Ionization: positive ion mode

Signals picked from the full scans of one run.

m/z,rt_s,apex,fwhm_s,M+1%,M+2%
159.102,248,4.8e1,3,-,-
691.269,249,2.6e1,2,-,-
957.058,249,2.2e1,3,-,-
1130.219,249,7.3e1,4,-,-
618.027,249,7.1e1,5,-,-
642.227,249,6.5e1,3,-,-
664.022,249,3.6e1,5,-,-
1693.294,250,7.5e1,3,-,-
568.291,250,5.1e1,4,-,-
1153.180,250,3.0e1,3,-,-
330.537,250,2.8e1,3,-,-
589.084,250,2.1e1,3,-,-
1187.115,250,1.6e1,4,-,-
619.023,250,4.6e1,4,-,-
445.092,250,4.2e1,3,-,-
303.134,250,4.1e1,4,-,-
591.570,250,2.9e1,3,-,-
665.019,251,2.0e1,4,-,-
159.103,252,6.2e1,2,-,-
523.191,252,1.5e1,3,-,-
158.005,253,2.6e1,13,-,-
373.230,253,1.8e1,2,-,-
757.153,253,7.1e1,2,-,-
177.053,253,4.1e1,3,-,-
330.223,254,2.7e1,3,-,-
758.174,254,2.2e1,5,-,-
592.223,255,3.8e1,6,-,-
130.969,255,4.7e1,12,-,-
111.023,255,2.6e1,10,-,-
141.962,256,3.2e1,4,-,-
130.012,256,1.6e1,6,-,-
529.003,256,3.5e1,5,-,-
1245.130,257,5.3e1,3,-,-
1227.141,257,2.5e1,4,-,-
1213.189,257,5.4e1,4,-,-
1189.213,257,5.0e1,3,-,-
595.699,257,4.9e1,3,-,-
1836.220,257,4.7e1,3,116,-
945.587,257,1.5e1,4,-,-
536.185,258,6.6e1,3,-,-
552.276,258,6.1e1,2,-,-
619.084,258,6.0e1,3,-,-
633.079,258,3.7e1,3,-,-
1060.416,258,3.4e1,3,-,-
600.225,258,3.0e1,3,-,-
451.186,258,1.7e1,4,-,-
401.139,259,2.3e1,3,-,-
817.151,260,4.8e1,3,-,-
113.969,261,4.8e1,11,-,-
579.139,261,3.6e1,5,-,-
186.953,261,2.5e1,4,-,-
130.972,262,5.4e1,6,-,-
197.076,263,6.2e1,3,-,-
105.038,263,5.4e1,3,-,-
355.086,263,4.1e1,3,-,-
537.190,263,2.9e1,4,-,-
337.047,263,5.6e1,4,-,-
147.045,263,3.0e1,3,-,-
143.109,264,2.7e1,2,-,-
1543.258,264,5.9e1,3,-,-
814.080,264,1.7e1,3,-,-
1465.157,265,5.4e1,3,-,-
625.724,265,5.0e1,3,-,-
626.702,265,8.1e1,3,-,-
820.134,265,6.1e1,4,-,-
792.191,265,3.2e1,5,-,-
1305.171,265,2.4e1,3,-,-
1433.196,265,1.7e1,4,-,-
829.092,265,1.6e1,2,-,-
647.110,266,7.6e1,4,-,-
785.131,266,6.9e1,2,-,-
786.146,266,6.4e1,4,-,-
219.097,266,6.2e1,3,-,-
840.051,266,5.6e1,4,-,-
663.075,266,2.8e1,4,-,-
177.053,266,2.8e1,4,-,-
835.128,266,1.9e1,4,-,-
540.210,266,1.8e1,3,-,-
804.362,267,4.8e1,3,-,-
141.964,267,2.9e1,4,-,-
556.154,267,2.4e1,2,-,-
155.038,267,1.6e1,8,-,-
597.132,267,2.5e1,5,-,-
249.107,268,5.5e1,3,-,-
209.079,268,4.4e1,3,-,-
468.200,268,3.4e1,3,-,-
593.110,268,4.6e1,5,-,-
111.024,268,3.0e1,11,-,-
737.354,269,2.8e1,5,-,-
737.028,269,4.8e1,4,-,-
542.180,269,2.2e1,3,-,-
484.221,270,4.9e1,3,-,-
536.197,270,7.9e1,5,-,-
802.152,270,4.7e1,3,-,-
235.170,271,2.2e1,4,-,-
515.113,271,2.4e1,3,-,-
594.103,271,2.4e1,5,-,-
1365.151,271,2.2e1,3,-,-
577.113,272,4.3e1,11,-,-
778.023,272,2.7e1,3,-,-
415.075,273,3.9e1,2,-,-
211.097,273,2.2e1,2,-,-
611.114,275,3.6e1,8,-,-
186.955,275,2.5e1,7,-,-
632.284,275,1.9e1,4,-,-
758.140,275,6.7e1,4,-,-
609.141,275,6.3e1,4,-,-
186.958,275,2.8e1,7,-,-
536.192,276,2.6e1,3,-,-
316.209,276,3.8e1,3,-,-
111.022,277,4.5e1,4,-,-
370.225,277,6.5e1,4,-,-
141.962,277,3.0e1,11,-,-
348.167,277,2.3e1,3,-,-
163.132,278,5.9e1,3,-,-
356.212,278,4.4e1,3,-,-
369.106,278,3.8e1,4,-,-
559.132,279,4.1e1,5,-,-
193.085,279,3.4e1,2,-,-
468.204,279,8.0e1,3,-,-
137.063,279,6.5e1,3,-,-
175.076,279,2.3e1,2,-,-
401.121,280,3.1e1,4,-,-
148.048,281,5.1e1,3,-,-
332.005,281,2.5e1,3,-,-
115.968,282,1.5e1,3,-,-
263.085,283,4.1e1,2,-,-
557.125,283,5.5e1,2,-,-
533.159,284,4.8e1,5,-,-
756.275,284,2.7e1,3,-,-
577.114,285,6.8e1,5,-,-
907.166,285,2.3e1,3,-,-
607.130,285,2.1e1,5,-,-
698.676,285,2.0e1,3,-,-
479.096,286,6.6e1,3,-,-
111.988,286,1.9e1,12,-,-
110.022,286,1.6e1,19,-,-
186.952,287,3.1e1,10,-,-
111.022,287,2.8e1,8,-,-
676.286,287,1.5e1,5,-,-
130.972,288,6.1e1,9,-,-
596.121,288,2.9e1,4,-,-
141.960,289,3.6e1,4,-,-
102.019,289,2.0e1,4,-,-
758.619,290,2.3e1,2,-,-
823.135,290,7.7e1,5,-,-
334.974,290,2.9e1,2,-,-
854.071,291,7.0e1,3,-,-
833.141,291,5.3e1,3,-,-
763.118,291,3.5e1,3,-,-
1233.219,291,2.1e1,3,-,-
817.140,291,1.6e1,5,-,-
1573.287,292,5.0e1,2,-,-
1624.193,292,4.6e1,4,-,-
1293.245,292,4.4e1,3,-,-
1597.181,292,3.0e1,4,-,-
1513.267,292,2.0e1,3,-,-
797.074,292,1.6e1,4,-,-
1571.281,292,8.0e1,4,-,-
1263.228,292,7.7e1,3,63,-
1565.215,292,5.5e1,4,-,-
745.181,292,3.0e1,4,-,-
413.043,292,2.7e1,5,-,-
797.605,293,4.0e1,3,99,-
827.076,293,4.5e1,4,-,-
785.135,293,3.9e1,4,-,-
648.026,293,3.5e1,3,-,-
649.045,293,2.7e1,5,-,-
770.141,294,8.0e1,4,-,-
625.125,294,3.8e1,4,-,-
626.242,294,3.5e1,4,-,-
387.113,294,1.5e1,5,-,-
141.967,295,2.9e1,6,-,-
112.021,295,1.6e1,6,-,-
158.003,296,3.6e1,6,-,-
225.072,296,6.3e1,4,-,-
428.087,296,2.2e1,4,-,-
707.145,297,2.4e1,4,-,-
548.018,297,2.2e1,4,-,-
331.141,298,5.6e1,4,-,-
579.126,298,5.0e1,4,-,-
581.109,298,4.5e1,4,-,-
417.115,298,2.2e1,3,-,-
182.188,298,6.3e1,3,-,-
624.233,299,6.3e1,8,-,-
693.117,299,2.4e1,4,-,-
438.079,300,5.4e1,4,-,-
531.130,301,2.7e1,3,-,-
437.117,301,2.3e1,3,-,-
371.188,302,3.6e1,3,-,-
189.088,302,4.6e1,4,-,-
128.955,302,4.5e1,26,-,-
493.102,303,3.3e1,3,-,-
130.012,303,1.7e1,12,-,-
131.087,303,1.6e1,3,-,-
656.138,304,2.9e1,4,-,-
112.018,304,2.3e1,4,-,-
559.135,304,7.7e1,3,-,-
594.233,304,5.5e1,7,-,-
102.019,305,2.3e1,7,-,-
833.160,306,3.9e1,4,-,-
834.152,306,1.8e1,5,-,-
177.056,306,3.2e1,3,-,-
448.156,306,2.1e1,2,-,-
552.219,308,6.8e1,4,-,-
113.968,308,5.1e1,48,-,-
789.154,308,1.8e1,5,-,-
393.183,310,4.0e1,4,-,-
793.124,310,2.2e1,4,-,-
594.225,310,7.6e1,6,-,-
141.963,310,3.8e1,20,-,-
519.204,310,3.1e1,3,-,-
639.143,311,7.1e1,4,-,-
655.141,311,4.1e1,4,-,-
111.023,311,3.7e1,21,-,-
186.954,311,3.3e1,3,-,-
607.119,311,2.7e1,5,-,-
539.223,312,3.3e1,4,-,-
477.255,312,2.8e1,2,-,-
619.187,312,1.5e1,4,-,-
937.184,313,2.5e1,4,-,-
757.128,313,1.9e1,3,-,-
111.984,313,2.0e1,7,-,-
786.149,313,1.8e1,4,-,-
579.110,313,1.7e1,6,-,-
191.139,314,4.8e1,3,-,-
416.245,314,4.4e1,3,-,-
351.052,314,2.4e1,5,-,-
105.038,314,3.9e1,3,-,-
802.178,314,2.4e1,6,-,-
401.136,315,6.5e1,4,26,-
537.196,315,1.9e1,8,-,-
130.008,315,1.5e1,2,-,-
862.136,316,5.5e1,2,-,-
830.118,317,6.0e1,5,-,-
772.182,317,2.8e1,3,-,-
1353.210,317,2.0e1,3,-,-
588.040,318,7.2e1,4,-,-
590.039,318,2.8e1,3,-,-
636.023,318,1.8e1,4,-,-
1531.140,318,5.3e1,2,-,-
831.120,319,2.6e1,6,-,-
515.118,320,4.7e1,3,-,-
584.342,320,4.1e1,2,-,-
128.953,320,3.5e1,10,-,-
508.075,320,1.7e1,5,-,-
845.140,321,6.3e1,5,-,-
133.104,321,7.0e1,3,-,-
267.059,321,2.1e1,4,-,-
993.208,322,3.2e1,5,-,-
223.127,322,2.4e1,4,-,-
207.061,322,1.5e1,2,-,-
158.004,323,3.8e1,25,-,-
837.732,323,1.6e1,4,-,-
115.971,324,1.5e1,5,-,-
817.150,324,2.9e1,3,-,-
102.020,324,1.6e1,15,-,-
449.083,325,3.0e1,3,-,-
141.962,325,3.9e1,12,-,-
465.205,327,4.2e1,3,-,-
112.022,327,2.6e1,5,-,-
149.027,327,1.9e1,3,-,-
115.968,327,1.8e1,10,-,-
128.953,328,4.3e1,6,-,-
392.239,329,3.7e1,3,-,-
111.022,330,4.1e1,17,-,-
186.955,330,3.2e1,14,-,-
740.201,330,2.9e1,2,-,-
845.161,330,2.2e1,3,-,-
401.138,331,2.5e1,5,-,-
331.065,331,7.7e1,5,-,-
963.201,331,4.4e1,2,-,-
736.174,331,2.9e1,4,-,-
771.149,332,6.7e1,6,-,-
718.180,332,2.5e1,3,-,-
514.111,332,3.0e1,5,-,-
141.962,333,3.2e1,6,-,-
836.183,333,1.8e1,6,-,-
130.968,334,4.5e1,5,-,-
592.157,334,3.9e1,3,-,-
285.159,335,3.7e1,6,-,-
595.248,335,3.3e1,4,-,-
558.128,335,2.1e1,4,-,-
271.181,335,2.0e1,3,-,-
158.004,336,3.9e1,44,-,-
186.957,337,3.2e1,9,-,-
791.201,337,1.7e1,3,-,-
741.179,337,4.4e1,2,-,-
110.022,337,1.9e1,6,-,-
805.197,337,1.6e1,4,-,-
652.170,338,1.6e1,6,-,-
130.970,339,5.7e1,35,-,-
563.248,339,5.2e1,4,-,-
757.159,339,1.9e1,5,-,-
769.148,340,5.0e1,4,-,-
419.130,340,3.4e1,2,-,-
437.135,340,2.6e1,4,-,-
770.136,341,2.3e1,3,-,-
464.944,341,2.2e1,2,-,-
659.113,342,6.9e1,3,-,-
739.141,342,5.1e1,4,-,-
859.118,342,2.7e1,4,-,-
100.515,342,1.5e1,15,-,-
323.125,342,3.3e1,3,-,-
454.236,343,2.0e1,4,-,-
325.099,343,1.8e1,5,-,-
711.141,344,5.0e1,3,-,-
141.964,344,4.2e1,8,-,-
112.020,344,2.0e1,13,-,-
611.071,344,1.9e1,3,-,-
130.008,345,1.5e1,11,-,-
285.160,345,4.5e1,5,-,-
111.984,345,1.6e1,4,-,-
680.136,346,1.9e1,4,-,-
130.968,347,4.9e1,4,-,-
141.959,347,2.2e1,4,-,-
451.227,348,4.4e1,3,-,-
112.018,348,2.3e1,9,-,-
115.968,348,1.5e1,4,-,-
271.182,349,5.9e1,3,-,-
581.109,349,3.7e1,2,-,-
595.255,349,3.2e1,4,-,-
497.073,349,1.9e1,3,-,-
1051.890,349,1.8e1,5,-,-
745.137,349,5.2e1,4,51,-
1309.975,349,3.8e1,5,-,-
805.148,350,3.2e1,3,-,-
177.054,350,1.6e1,6,-,-
468.211,350,5.8e1,3,-,-
754.198,350,4.5e1,3,-,-
719.159,350,4.3e1,3,-,-
141.957,350,3.5e1,6,-,-
1049.676,351,1.7e1,6,-,-
113.968,351,7.2e1,67,-,-
353.129,352,2.6e1,3,-,-
1310.602,352,1.5e1,4,-,-
112.023,353,2.3e1,3,-,-
115.967,353,1.9e1,5,-,-
154.986,353,1.7e1,4,-,-
121.029,353,3.8e1,4,-,-
139.039,354,6.9e1,4,-,-
237.953,354,6.8e1,4,-,-
111.986,354,1.8e1,10,-,-
1478.102,354,2.6e1,4,-,-
831.174,355,4.3e1,3,-,-
130.968,355,5.4e1,3,-,-
515.215,355,3.7e1,3,-,-
102.015,355,2.0e1,7,-,-
997.228,355,1.7e1,4,-,-
358.128,356,4.3e1,3,-,-
527.121,356,4.0e1,3,-,-
341.127,356,3.5e1,5,-,-
1463.559,356,1.6e1,6,-,-
128.957,357,4.1e1,5,-,-
797.191,357,2.1e1,4,-,-
717.154,357,2.2e1,4,-,-
655.154,357,1.5e1,3,-,-
745.146,358,6.7e1,3,-,-
1310.335,358,1.8e1,5,-,-
805.151,359,6.4e1,4,49,-
687.149,359,2.9e1,4,-,-
741.150,359,1.5e1,6,-,-
211.126,360,5.1e1,5,-,-
141.962,361,4.1e1,42,-,-
110.023,361,1.7e1,19,-,-
130.969,362,6.0e1,16,-,-
115.969,362,1.5e1,9,-,-
631.117,363,5.9e1,5,-,-
701.157,363,3.6e1,3,-,-
128.954,363,5.4e1,32,-,-
353.068,363,5.4e1,4,-,-
727.121,363,3.6e1,5,-,-
659.155,364,7.2e1,5,-,-
111.023,365,5.0e1,40,-,-
659.147,366,6.2e1,6,-,-
828.230,366,3.9e1,5,-,-
207.067,366,2.1e1,4,-,-
331.069,367,3.6e1,7,-,-
671.153,367,6.3e1,6,-,-
630.100,367,2.4e1,4,-,-
570.301,368,3.5e1,4,-,-
829.219,368,4.1e1,5,-,-
711.132,368,2.6e1,6,-,-
169.976,368,1.6e1,5,-,-
211.130,369,5.4e1,3,-,-
269.159,369,2.5e1,3,-,-
111.986,369,1.8e1,4,-,-
211.126,370,6.7e1,3,16,-
112.963,371,1.6e1,8,-,-
130.011,372,2.1e1,3,-,-
128.957,373,4.4e1,4,-,-
801.162,373,3.9e1,3,-,-
342.290,374,5.5e1,4,-,-
115.080,374,3.2e1,3,-,-
255.019,374,1.6e1,3,-,-
115.969,375,2.0e1,10,-,-
271.181,376,2.7e1,3,-,-
331.070,377,4.0e1,4,-,-
169.974,377,1.5e1,5,-,-
527.119,377,2.0e1,6,-,-
